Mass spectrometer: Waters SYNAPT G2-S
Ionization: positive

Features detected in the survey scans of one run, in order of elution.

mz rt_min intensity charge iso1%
214.017 1.41 1.3e3 - -
174.057 1.41 1.3e3 - -
270.094 1.41 9.8e2 - -
342.165 1.41 8.8e2 - -
314.124 1.41 6.6e2 - -
354.130 1.43 5.5e3 - -
150.058 1.43 5.2e3 - -
553.262 1.43 5.1e3 - -
213.087 1.43 4.7e3 - -
247.108 1.43 4.3e3 - -
122.060 1.43 4.0e3 - -
215.139 1.43 3.4e3 - -
272.112 1.43 3.3e3 - -
179.049 1.43 3.2e3 - -
193.097 1.43 2.5e3 - -
139.039 1.43 2.3e3 - -
269.113 1.43 2.0e3 - -
336.119 1.43 2.0e3 - -
328.151 1.43 1.3e3 - -
202.017 1.43 1.3e3 - -
234.077 1.43 8.4e2 - -
290.150 1.45 7.4e3 1 28
160.042 1.45 7.0e3 - -
180.102 1.45 5.4e3 - -
307.129 1.45 2.7e3 - -
245.096 1.45 2.7e3 - -
324.191 1.45 2.6e3 - -
261.090 1.45 1.7e3 - -
111.044 1.45 1.7e3 - -
358.113 1.45 8.7e2 - -
158.060 1.45 7.3e2 - -
328.139 1.47 7.8e3 - -
311.160 1.47 6.1e3 - -
190.087 1.47 5.0e3 - -
178.087 1.47 4.7e3 - -
204.068 1.47 4.5e3 - -
264.123 1.47 4.2e3 - -
208.097 1.47 3.8e3 - -
322.178 1.47 3.4e3 - -
163.041 1.47 3.1e3 - -
221.129 1.47 3.0e3 - -
149.060 1.47 2.9e3 - -
408.185 1.47 2.7e3 - -
214.107 1.47 2.4e3 - -
200.092 1.47 2.3e3 - -
224.091 1.47 2.1e3 - -
223.108 1.47 2.1e3 - -
279.095 1.47 2.0e3 - -
284.111 1.47 2.0e3 - -
357.213 1.47 2.0e3 - -
317.083 1.47 1.6e3 - -
147.078 1.47 9.7e2 - -
233.092 1.47 9.5e2 - -
375.224 1.48 7.5e3 - -
271.129 1.48 7.3e3 - -
323.161 1.48 5.8e3 - -
334.186 1.48 5.7e3 - -
194.118 1.48 5.5e3 - -
126.055 1.48 4.7e3 - -
256.118 1.48 4.1e3 - -
164.071 1.48 3.9e3 - -
180.067 1.48 3.7e3 - -
317.127 1.48 2.4e3 - -
175.087 1.48 1.4e3 - -
309.143 1.50 7.8e3 - -
225.124 1.50 7.1e3 - -
196.097 1.50 7.0e3 - -
313.139 1.50 6.6e3 1 19
268.118 1.50 6.6e3 - -
183.065 1.50 6.4e3 - -
340.187 1.50 6.0e3 - -
165.055 1.50 5.8e3 - -
112.076 1.50 5.4e3 - -
183.076 1.50 5.0e3 - -
199.144 1.50 4.6e3 - -
124.076 1.50 4.6e3 - -
142.086 1.50 4.5e3 - -
257.150 1.50 3.8e3 - -
159.030 1.50 3.5e3 - -
138.092 1.50 3.3e3 - -
326.171 1.50 2.7e3 - -
294.181 1.50 2.4e3 - -
338.172 1.50 1.7e3 - -
113.060 1.50 1.6e3 - -
303.104 1.50 1.5e3 - -
179.118 1.50 1.3e3 - -
418.168 1.50 1.2e3 - -
181.134 1.50 1.2e3 - -
387.175 1.50 7.6e2 - -
286.128 1.50 6.4e2 - -
304.165 1.52 7.0e3 - -
301.139 1.52 7.0e3 - -
136.076 1.52 5.7e3 - -
170.081 1.52 5.0e3 - -
272.124 1.52 4.0e3 - -
307.165 1.52 3.2e3 - -
240.086 1.52 2.7e3 - -
188.092 1.52 2.7e3 - -
200.037 1.52 1.7e3 - -
330.167 1.52 1.5e3 - -
301.122 1.52 1.4e3 - -
324.154 1.52 1.4e3 - -
334.140 1.52 1.3e3 - -
246.097 1.52 9.9e2 - -
167.082 1.53 7.0e3 - -
121.029 1.53 6.9e3 - -
336.156 1.53 6.6e3 - -
296.161 1.53 5.7e3 - -
154.087 1.53 5.4e3 - -
185.129 1.53 5.2e3 - -
282.181 1.53 4.0e3 - -
207.113 1.53 3.2e3 - -
295.165 1.53 2.3e3 - -
153.055 1.53 2.3e3 - -
148.112 1.53 2.0e3 - -
194.081 1.53 2.0e3 - -
165.102 1.53 1.9e3 - -
356.134 1.53 1.7e3 - -
264.087 1.53 1.6e3 - -
293.149 1.53 1.1e3 - -
235.144 1.53 1.0e3 - -
151.087 1.55 5.2e3 - -
364.139 1.55 3.7e3 - -
114.066 1.55 3.4e3 - -
139.087 1.55 2.4e3 - -
291.134 1.55 2.1e3 - -
169.050 1.55 1.8e3 - -
255.085 1.55 1.1e3 - -
271.164 1.55 9.0e2 - -
336.192 1.55 8.2e2 - -
252.123 1.55 7.3e2 - -
197.092 1.57 7.0e3 - -
154.098 1.57 5.1e3 - -
179.082 1.57 5.1e3 - -
152.107 1.57 4.2e3 - -
315.155 1.57 4.1e3 - -
174.092 1.57 3.5e3 - -
149.071 1.57 3.2e3 - -
292.165 1.57 3.0e3 - -
193.050 1.57 2.3e3 - -
176.107 1.57 2.2e3 - -
266.102 1.57 1.9e3 - -
227.092 1.57 1.4e3 - -
321.144 1.57 1.4e3 - -
233.150 1.57 1.2e3 - -
245.150 1.59 6.2e3 - -
140.107 1.59 5.7e3 - -
224.128 1.59 5.2e3 - -
195.113 1.59 5.1e3 - -
229.118 1.59 4.2e3 - -
137.061 1.59 4.1e3 - -
176.071 1.59 3.2e3 - -
349.140 1.59 3.1e3 - -
282.099 1.59 2.6e3 - -
269.112 1.59 2.1e3 - -
367.151 1.59 1.9e3 - -
155.106 1.59 1.7e3 - -
222.113 1.59 1.6e3 - -
296.197 1.59 1.5e3 - -
228.123 1.59 1.5e3 - -
326.208 1.59 1.2e3 - -
218.047 1.59 1.2e3 - -
439.172 1.59 1.1e3 - -
399.225 1.59 7.6e2 - -
132.102 1.60 7.5e3 - -
244.129 1.60 4.5e3 - -
241.071 1.60 4.3e3 - -
240.134 1.60 3.5e3 - -
251.102 1.60 3.4e3 - -
186.113 1.60 3.2e3 - -
306.145 1.60 3.2e3 - -
171.113 1.60 2.5e3 - -
266.139 1.60 2.5e3 - -
268.130 1.60 2.3e3 - -
164.107 1.60 2.2e3 - -
206.082 1.60 1.9e3 - -
173.082 1.60 1.8e3 - -
339.156 1.60 1.7e3 - -
335.167 1.60 1.7e3 - -
303.137 1.60 1.7e3 - -
181.049 1.60 1.6e3 - -
243.083 1.60 1.4e3 - -
193.134 1.60 1.1e3 - -
379.153 1.60 1.1e3 - -
205.097 1.62 7.6e3 - -
198.124 1.62 7.0e3 - -
255.134 1.62 6.6e3 - -
286.139 1.62 6.5e3 - -
206.118 1.62 6.3e3 - -
179.070 1.62 5.0e3 - -
118.065 1.62 4.5e3 - -
383.152 1.62 4.4e3 - -
310.177 1.62 3.7e3 - -
195.076 1.62 3.4e3 - -
250.144 1.62 3.4e3 - -
165.094 1.62 3.3e3 - -
223.144 1.62 3.0e3 - -
259.114 1.62 2.8e3 - -
197.080 1.62 2.3e3 - -
379.063 1.62 1.4e3 - -
